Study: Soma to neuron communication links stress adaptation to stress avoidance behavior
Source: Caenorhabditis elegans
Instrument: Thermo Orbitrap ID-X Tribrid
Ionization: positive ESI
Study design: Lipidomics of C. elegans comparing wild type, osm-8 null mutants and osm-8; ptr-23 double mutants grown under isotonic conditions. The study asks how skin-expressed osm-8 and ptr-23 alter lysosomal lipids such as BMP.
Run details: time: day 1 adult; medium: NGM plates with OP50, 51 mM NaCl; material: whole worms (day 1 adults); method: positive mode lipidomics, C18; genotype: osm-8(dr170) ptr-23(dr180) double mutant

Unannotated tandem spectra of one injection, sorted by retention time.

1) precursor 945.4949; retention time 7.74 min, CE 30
124.999 ... 9
184.073 ... 100
211.099 ... 9
240.912 ... 11
262.305 ... 9
300.015 ... 13
301.016 ... 11
304.095 ... 10
414.316 ... 13
524.319 ... 17
526.332 ... 12

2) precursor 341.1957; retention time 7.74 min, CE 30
60.204 ... 72
66.335 ... 69
129.876 ... 67
211.457 ... 69
281.379 ... 68
305.100 ... 82
320.642 ... 100

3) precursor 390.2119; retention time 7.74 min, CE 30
88.112 ... 18
149.024 ... 100
167.034 ... 12
193.242 ... 10
387.199 ... 10

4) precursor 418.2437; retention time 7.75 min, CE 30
88.112 ... 100
99.044 ... 59
105.136 ... 59
247.977 ... 55

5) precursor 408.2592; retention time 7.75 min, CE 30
95.086 ... 100
123.080 ... 99
133.085 ... 91
180.068 ... 99
314.082 ... 81
339.803 ... 78
400.325 ... 80

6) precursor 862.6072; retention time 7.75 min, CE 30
104.007 ... 4
184.073 ... 100
185.077 ... 7
769.582 ... 4

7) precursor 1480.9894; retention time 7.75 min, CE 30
173.202 ... 9
184.073 ... 100
490.504 ... 10
770.407 ... 9
814.016 ... 8
828.555 ... 11

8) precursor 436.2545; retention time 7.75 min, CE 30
65.917 ... 21
99.044 ... 31
147.899 ... 25
149.024 ... 100

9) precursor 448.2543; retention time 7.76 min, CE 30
68.617 ... 36
88.112 ... 100
90.481 ... 31
93.530 ... 30
107.272 ... 32
207.679 ... 33
266.272 ... 31
338.221 ... 33

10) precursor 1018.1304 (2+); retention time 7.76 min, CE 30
166.159 ... 35
202.107 ... 10
216.123 ... 22
285.183 ... 9
367.261 ... 12
568.367 ... 7
999.138 ... 26
999.640 ... 100
1000.142 ... 55
1000.652 ... 22
1018.120 ... 9
1832.123 ... 8
1833.142 ... 19
1834.124 ... 10

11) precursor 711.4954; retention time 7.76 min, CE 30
195.976 ... 90
370.250 ... 97
481.703 ... 98
497.262 ... 100

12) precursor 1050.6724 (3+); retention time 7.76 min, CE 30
216.123 ... 36
284.185 ... 8
285.182 ... 13
298.203 ... 7
385.271 ... 9
485.286 ... 7
567.362 ... 6
568.365 ... 9
768.465 ... 8
850.544 ... 7
851.547 ... 7
1050.677 ... 100
1483.436 ... 8
1483.912 ... 9

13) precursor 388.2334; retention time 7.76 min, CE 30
53.579 ... 42
88.112 ... 100
107.178 ... 40
112.449 ... 38
132.097 ... 44
248.762 ... 49

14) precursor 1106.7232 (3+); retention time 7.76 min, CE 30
284.188 ... 12
285.182 ... 11
334.726 ... 8
367.253 ... 9
485.289 ... 7
618.415 ... 9
911.603 ... 9
978.956 ... 8
1006.656 ... 17
1106.725 ... 100
1151.756 ... 8
1227.978 ... 8

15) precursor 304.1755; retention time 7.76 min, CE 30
131.410 ... 82
209.482 ... 100

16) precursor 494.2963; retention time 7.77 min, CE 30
62.234 ... 100
123.080 ... 89
131.293 ... 87
135.692 ... 86
150.565 ... 97
225.151 ... 98

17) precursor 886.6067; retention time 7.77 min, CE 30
92.647 ... 3
124.670 ... 3
155.704 ... 3
184.073 ... 100
216.353 ... 3
573.248 ... 3

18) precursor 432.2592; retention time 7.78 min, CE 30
61.133 ... 28
71.806 ... 31
88.112 ... 100
93.185 ... 25
110.181 ... 30
130.212 ... 24
130.994 ... 24
159.065 ... 25
175.242 ... 27

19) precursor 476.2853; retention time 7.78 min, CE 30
59.060 ... 96
74.096 ... 73
88.112 ... 100
133.994 ... 77
195.837 ... 82
234.979 ... 70
342.313 ... 75

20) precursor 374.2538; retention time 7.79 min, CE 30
51.233 ... 31
65.633 ... 32
88.112 ... 100
95.173 ... 38

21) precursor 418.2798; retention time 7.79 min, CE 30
67.401 ... 75
83.110 ... 74
85.181 ... 89
88.112 ... 100
89.175 ... 64
113.059 ... 69
136.646 ... 71

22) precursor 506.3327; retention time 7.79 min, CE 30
88.112 ... 100
282.897 ... 47
293.719 ... 37
348.702 ... 50

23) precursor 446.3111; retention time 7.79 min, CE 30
88.112 ... 100
102.128 ... 57
240.260 ... 48
274.944 ... 39

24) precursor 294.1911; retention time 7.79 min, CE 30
85.131 ... 100
91.629 ... 91
106.879 ... 91
160.659 ... 85
165.465 ... 86
206.406 ... 94

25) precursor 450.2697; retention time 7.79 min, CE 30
51.557 ... 35
62.155 ... 33
80.349 ... 35
88.112 ... 100
97.065 ... 46
123.081 ... 36
201.703 ... 39

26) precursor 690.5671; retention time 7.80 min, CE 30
86.096 ... 2
184.073 ... 100
355.263 ... 21
356.267 ... 3

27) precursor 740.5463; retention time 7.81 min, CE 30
86.097 ... 4
88.112 ... 30
184.073 ... 100

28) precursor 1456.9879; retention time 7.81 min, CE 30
184.073 ... 100
193.214 ... 7
373.886 ... 6
393.117 ... 6
485.466 ... 7
729.453 ... 6
866.734 ... 9
1136.145 ... 6
1188.296 ... 8

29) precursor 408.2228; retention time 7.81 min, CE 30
51.234 ... 95
70.317 ... 85
100.571 ... 95
106.325 ... 85
110.326 ... 95
269.228 ... 100

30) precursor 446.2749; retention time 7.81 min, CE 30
56.726 ... 33
57.295 ... 32
61.141 ... 35
61.513 ... 35
62.488 ... 40
68.641 ... 29
81.332 ... 30
88.112 ... 100
108.509 ... 31
189.037 ... 35
406.934 ... 32

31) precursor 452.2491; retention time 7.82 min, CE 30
88.112 ... 90
133.086 ... 100
142.863 ... 78
261.791 ... 87
325.763 ... 80

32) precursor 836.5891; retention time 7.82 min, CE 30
184.073 ... 100
185.078 ... 4
653.513 ... 5

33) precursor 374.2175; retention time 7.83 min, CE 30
59.060 ... 55
88.112 ... 100
156.074 ... 48
185.150 ... 44

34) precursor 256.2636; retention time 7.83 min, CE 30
52.714 ... 20
111.632 ... 19
112.347 ... 18
124.035 ... 17
145.253 ... 21
170.712 ... 16
235.009 ... 16
256.262 ... 100

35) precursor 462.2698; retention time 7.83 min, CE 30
55.611 ... 50
58.421 ... 50
59.060 ... 65
76.435 ... 54
88.112 ... 100
102.128 ... 74
110.754 ... 58
263.337 ... 52

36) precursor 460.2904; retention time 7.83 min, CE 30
59.060 ... 53
66.089 ... 41
88.112 ... 58
88.119 ... 41
119.086 ... 73
159.065 ... 100
281.934 ... 46
306.338 ... 45
375.865 ... 46
383.315 ... 100

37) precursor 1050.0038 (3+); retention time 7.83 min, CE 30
216.123 ... 45
284.186 ... 29
285.181 ... 21
367.261 ... 17
385.272 ... 23
485.289 ... 19
568.358 ... 18
716.464 ... 14
911.602 ... 14
1050.011 ... 100
1051.623 ... 16
1341.917 ... 14
1426.413 ... 16
1483.423 ... 16

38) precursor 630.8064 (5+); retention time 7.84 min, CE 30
216.123 ... 42
384.484 ... 32
587.582 ... 39
630.808 ... 100
656.371 ... 35

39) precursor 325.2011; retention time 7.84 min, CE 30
63.000 ... 75
78.902 ... 77
93.343 ... 87
124.426 ... 100
175.999 ... 94

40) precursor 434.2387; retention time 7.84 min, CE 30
52.074 ... 40
53.608 ... 40
60.511 ... 54
70.555 ... 44
88.112 ... 100
106.671 ... 42
218.519 ... 45
409.579 ... 51

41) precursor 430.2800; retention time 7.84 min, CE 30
55.607 ... 45
55.672 ... 43
57.211 ... 45
60.959 ... 44
61.170 ... 50
75.209 ... 42
83.597 ... 41
88.112 ... 100
96.469 ... 39
221.568 ... 49

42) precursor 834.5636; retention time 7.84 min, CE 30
184.073 ... 100
651.498 ... 5
775.482 ... 2

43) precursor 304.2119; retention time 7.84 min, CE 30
57.286 ... 100
74.618 ... 95
74.829 ... 91
189.165 ... 96
255.627 ... 100

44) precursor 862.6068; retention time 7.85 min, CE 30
184.073 ... 100
804.556 ... 5

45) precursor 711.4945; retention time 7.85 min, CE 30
244.848 ... 37
443.489 ... 40
480.185 ... 40
570.460 ... 100
606.464 ... 51

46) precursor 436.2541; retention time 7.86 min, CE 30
119.156 ... 21
147.972 ... 20
149.023 ... 100
167.034 ... 27
204.915 ... 19
300.737 ... 19

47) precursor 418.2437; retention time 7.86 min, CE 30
76.050 ... 65
78.924 ... 62
88.112 ... 100
105.051 ... 66
152.828 ... 54
228.193 ... 59

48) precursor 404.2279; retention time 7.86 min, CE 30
88.112 ... 100
137.030 ... 66
148.097 ... 54
297.796 ... 65

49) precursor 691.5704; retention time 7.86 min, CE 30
86.097 ... 2
111.906 ... 3
184.073 ... 100
185.077 ... 15
355.264 ... 10
356.268 ... 7

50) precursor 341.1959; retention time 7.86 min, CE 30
80.984 ... 70
97.065 ... 100
107.086 ... 71
154.088 ... 79

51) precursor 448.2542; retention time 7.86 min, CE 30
50.186 ... 22
82.997 ... 24
88.112 ... 100
159.790 ... 22
174.881 ... 21
304.504 ... 22

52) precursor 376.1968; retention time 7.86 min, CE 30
88.112 ... 90
97.065 ... 100
113.060 ... 95
287.945 ... 61
325.406 ... 68

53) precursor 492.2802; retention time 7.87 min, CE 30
63.045 ... 53
102.128 ... 100
184.220 ... 46
287.359 ... 53
300.107 ... 48
376.131 ... 59

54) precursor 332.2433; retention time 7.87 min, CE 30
63.943 ... 75
69.061 ... 70
88.112 ... 100
169.087 ... 85
248.744 ... 67
315.141 ... 58

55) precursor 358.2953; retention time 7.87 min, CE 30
51.927 ... 62
59.060 ... 71
88.112 ... 100
102.127 ... 71
198.809 ... 59
223.171 ... 65
225.007 ... 64
262.117 ... 62

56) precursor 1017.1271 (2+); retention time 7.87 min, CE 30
166.160 ... 40
172.047 ... 33
176.845 ... 33
354.513 ... 28
952.973 ... 29
999.131 ... 76
999.638 ... 100
1374.471 ... 34
1727.649 ... 31

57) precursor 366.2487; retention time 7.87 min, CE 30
92.036 ... 99
123.080 ... 98
207.909 ... 100

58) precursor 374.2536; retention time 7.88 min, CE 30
52.065 ... 48
88.112 ... 100
212.006 ... 49
266.064 ... 53
272.251 ... 42

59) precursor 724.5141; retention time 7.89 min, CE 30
111.044 ... 4
119.085 ... 100
129.055 ... 5
133.065 ... 16
374.894 ... 3
411.312 ... 3
679.469 ... 3

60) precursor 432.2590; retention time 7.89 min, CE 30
88.112 ... 100
93.517 ... 27
104.773 ... 31
134.661 ... 30
177.109 ... 29
327.160 ... 35

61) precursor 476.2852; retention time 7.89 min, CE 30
88.112 ... 100
148.100 ... 46
223.165 ... 45
277.722 ... 46
394.048 ... 55

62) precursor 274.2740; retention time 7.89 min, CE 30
113.060 ... 23
117.909 ... 22
203.955 ... 19
239.128 ... 49
272.108 ... 20
274.275 ... 100

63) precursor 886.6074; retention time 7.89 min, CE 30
124.989 ... 13
140.927 ... 14
143.068 ... 12
184.073 ... 100
218.938 ... 13
290.282 ... 13
528.018 ... 13

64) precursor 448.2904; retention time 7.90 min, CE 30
82.631 ... 39
88.112 ... 100
114.292 ... 39
118.463 ... 46
330.270 ... 41
338.417 ... 44

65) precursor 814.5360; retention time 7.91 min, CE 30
86.096 ... 12
91.054 ... 5
93.069 ... 5
95.086 ... 5
146.982 ... 39
147.116 ... 4
170.057 ... 5
184.073 ... 100
185.078 ... 7
609.488 ... 11
631.467 ... 34
645.489 ... 11
755.461 ... 8

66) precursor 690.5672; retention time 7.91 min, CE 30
168.972 ... 3
184.073 ... 100
185.079 ... 3
355.261 ... 5

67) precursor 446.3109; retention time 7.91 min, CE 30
88.067 ... 37
88.112 ... 100
161.058 ... 46
280.706 ... 39
353.418 ... 44

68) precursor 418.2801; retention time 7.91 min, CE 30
59.997 ... 84
88.112 ... 100
97.065 ... 95
117.855 ... 82
160.064 ... 85

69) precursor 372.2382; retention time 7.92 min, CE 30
85.952 ... 61
88.112 ... 100
255.053 ... 66
317.166 ... 69

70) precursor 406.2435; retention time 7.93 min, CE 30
78.627 ... 100
80.267 ... 83
142.834 ... 99

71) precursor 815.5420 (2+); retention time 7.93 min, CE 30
184.073 ... 100
185.076 ... 3
502.326 ... 8
524.320 ... 4
631.469 ... 3
632.472 ... 8
643.472 ... 15
644.474 ... 4
646.495 ... 2
756.463 ... 5
767.466 ... 6
804.556 ... 2
826.533 ... 7
827.540 ... 3

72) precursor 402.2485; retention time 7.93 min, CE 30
77.917 ... 94
84.841 ... 81
100.973 ... 76
226.687 ... 100

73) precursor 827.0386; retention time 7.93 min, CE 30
95.085 ... 3
131.085 ... 2
146.982 ... 93
184.073 ... 10
337.273 ... 7
465.239 ... 4
487.220 ... 2
621.487 ... 10
622.492 ... 5
643.470 ... 100
644.473 ... 48
767.461 ... 23
768.465 ... 12

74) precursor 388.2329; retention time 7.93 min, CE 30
61.708 ... 43
66.575 ... 45
88.112 ... 100
104.443 ... 51

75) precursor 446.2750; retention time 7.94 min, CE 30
67.251 ... 68
76.692 ... 63
79.503 ... 66
88.112 ... 100
104.539 ... 68
129.311 ... 66
131.783 ... 75

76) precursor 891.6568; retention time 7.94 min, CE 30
184.074 ... 100
207.971 ... 25
402.147 ... 29
439.160 ... 27
744.282 ... 34

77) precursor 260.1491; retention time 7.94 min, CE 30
57.455 ... 86
91.416 ... 94
243.429 ... 100

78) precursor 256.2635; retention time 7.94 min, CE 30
111.044 ... 24
142.964 ... 22
216.973 ... 19
256.264 ... 100

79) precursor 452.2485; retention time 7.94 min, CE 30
50.345 ... 82
58.280 ... 73
74.549 ... 81
116.511 ... 74
124.645 ... 76
145.674 ... 100
164.212 ... 88
239.150 ... 89

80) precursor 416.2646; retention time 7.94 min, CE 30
64.478 ... 77
126.511 ... 79
163.161 ... 92
244.198 ... 100
286.503 ... 91

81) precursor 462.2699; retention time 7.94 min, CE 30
53.322 ... 100
65.123 ... 86
65.434 ... 89
88.549 ... 89
128.286 ... 92
183.449 ... 93
367.250 ... 88

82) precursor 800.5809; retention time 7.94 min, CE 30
93.012 ... 8
112.953 ... 8
146.982 ... 22
184.073 ... 100
184.791 ... 8
573.876 ... 9
617.450 ... 57
741.447 ... 12

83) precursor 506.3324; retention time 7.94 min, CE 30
85.768 ... 87
103.081 ... 96
336.101 ... 100
389.233 ... 94

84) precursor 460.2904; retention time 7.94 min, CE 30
58.954 ... 36
159.066 ... 100
238.274 ... 38
383.314 ... 69

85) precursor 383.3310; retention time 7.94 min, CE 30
78.805 ... 27
125.597 ... 30
310.967 ... 34
326.753 ... 30
383.331 ... 100

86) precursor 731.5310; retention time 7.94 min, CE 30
86.967 ... 7
184.073 ... 100
185.077 ... 34
186.078 ... 26
262.197 ... 7
313.214 ... 7
481.727 ... 7
549.512 ... 8
610.909 ... 7

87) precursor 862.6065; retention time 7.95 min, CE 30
184.073 ... 100
804.554 ... 5

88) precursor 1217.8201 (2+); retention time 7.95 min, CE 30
184.073 ... 100
185.077 ... 5
502.325 ... 14
524.312 ... 8
525.314 ... 5
621.481 ... 4
643.470 ... 24
644.476 ... 11
767.460 ... 13
768.461 ... 5
804.553 ... 10
805.560 ... 6
826.537 ... 24
827.540 ... 10

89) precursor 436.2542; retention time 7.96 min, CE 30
140.967 ... 36
147.395 ... 36
149.023 ... 100
200.364 ... 44
230.470 ... 35
303.124 ... 38

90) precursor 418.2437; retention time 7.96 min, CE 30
67.741 ... 76
120.642 ... 80
125.610 ... 82
164.207 ... 89
245.568 ... 100
403.633 ... 75

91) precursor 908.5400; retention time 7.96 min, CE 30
146.982 ... 48
184.074 ... 18
195.793 ... 10
450.167 ... 10
643.469 ... 100
665.056 ... 16
767.463 ... 54
826.535 ... 38
